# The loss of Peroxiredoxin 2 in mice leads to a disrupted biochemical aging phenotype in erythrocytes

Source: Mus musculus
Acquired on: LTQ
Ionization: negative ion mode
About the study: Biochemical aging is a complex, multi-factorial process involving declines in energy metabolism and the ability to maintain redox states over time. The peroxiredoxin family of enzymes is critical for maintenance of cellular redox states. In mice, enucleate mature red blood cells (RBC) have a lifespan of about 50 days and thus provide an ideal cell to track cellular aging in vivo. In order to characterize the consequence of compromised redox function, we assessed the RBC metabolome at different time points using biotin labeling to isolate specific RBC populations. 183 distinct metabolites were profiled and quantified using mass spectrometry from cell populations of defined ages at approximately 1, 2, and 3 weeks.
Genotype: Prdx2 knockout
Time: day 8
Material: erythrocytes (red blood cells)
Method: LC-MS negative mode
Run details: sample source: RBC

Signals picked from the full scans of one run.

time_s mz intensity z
41 604.5 1.9e4 -
41 356.6 1.9e4 -
41 427.4 1.8e4 -
41 446.6 1.8e4 -
41 570.7 1.8e4 -
41 500.6 1.8e4 -
41 536.5 1.8e4 -
41 551.3 1.8e4 -
41 647.6 1.8e4 -
41 632.5 1.7e4 -
41 595.7 1.6e4 -
41 503.4 1.6e4 -
41 716.9 1.6e4 1
41 390.7 1.6e4 -
41 636.2 1.6e4 -
41 671.5 1.6e4 -
41 674.1 1.5e4 -
41 457.7 1.5e4 -
41 709.2 1.5e4 -
41 658.3 1.5e4 -
41 476.9 1.5e4 -
41 563.8 1.5e4 -
41 445.6 1.5e4 -
41 398.6 1.5e4 -
41 733.2 1.5e4 -
41 470.6 1.5e4 -
41 749.9 1.4e4 1
41 644.4 1.4e4 -
41 362.2 1.4e4 -
41 289.0 1.4e4 -
41 465.8 1.4e4 -
41 443.6 1.4e4 -
41 514.6 1.3e4 -
41 712.8 1.3e4 -
41 420.7 1.3e4 -
41 660.6 1.3e4 -
41 505.6 1.3e4 -
41 687.2 1.3e4 -
42 344.0 3.9e4 -
42 360.6 3.2e4 1
42 549.9 2.6e4 -
42 566.4 2.4e4 -
42 517.9 2.3e4 -
42 368.8 2.3e4 -
42 543.9 2.3e4 1
42 416.9 2.1e4 -
42 535.9 2.1e4 -
42 567.6 2.0e4 -
42 601.9 2.0e4 -
42 521.6 1.9e4 -
42 179.1 1.9e4 -
42 548.9 1.9e4 -
42 663.9 1.8e4 1
42 408.9 1.8e4 -
42 189.1 1.8e4 -
42 431.9 1.8e4 -
42 625.8 1.8e4 -
42 444.5 1.7e4 -
42 575.6 1.7e4 -
42 569.4 1.7e4 -
42 609.4 1.6e4 -
42 548.0 1.6e4 -
42 464.9 1.6e4 -
42 699.5 1.6e4 -
42 532.1 1.6e4 -
42 640.1 1.6e4 -
42 607.7 1.6e4 -
42 688.4 1.6e4 -
42 511.7 1.5e4 -
42 587.4 1.5e4 -
42 737.5 1.5e4 -
42 536.9 1.5e4 -
42 436.8 1.4e4 -
42 741.6 1.4e4 -
42 727.7 1.4e4 -
42 152.0 1.4e4 -
42 669.5 1.4e4 -
42 262.9 1.4e4 -
42 838.9 1.3e4 -
42 672.1 1.3e4 -
42 691.4 1.3e4 -
42 746.8 1.3e4 -
42 150.4 5.2e4 -
42 453.7 4.5e4 1
42 469.7 4.4e4 1
42 491.7 3.0e4 1
42 475.8 2.6e4 -
42 391.8 2.6e4 -
42 478.8 2.1e4 -
42 471.7 2.0e4 -
42 323.8 1.9e4 -
42 313.9 1.9e4 -
42 513.5 1.9e4 -
42 615.3 1.8e4 -
42 637.4 1.8e4 -
42 507.6 1.7e4 -
42 545.8 1.7e4 -
42 537.7 1.6e4 -
42 288.0 1.6e4 -
42 752.7 1.6e4 -
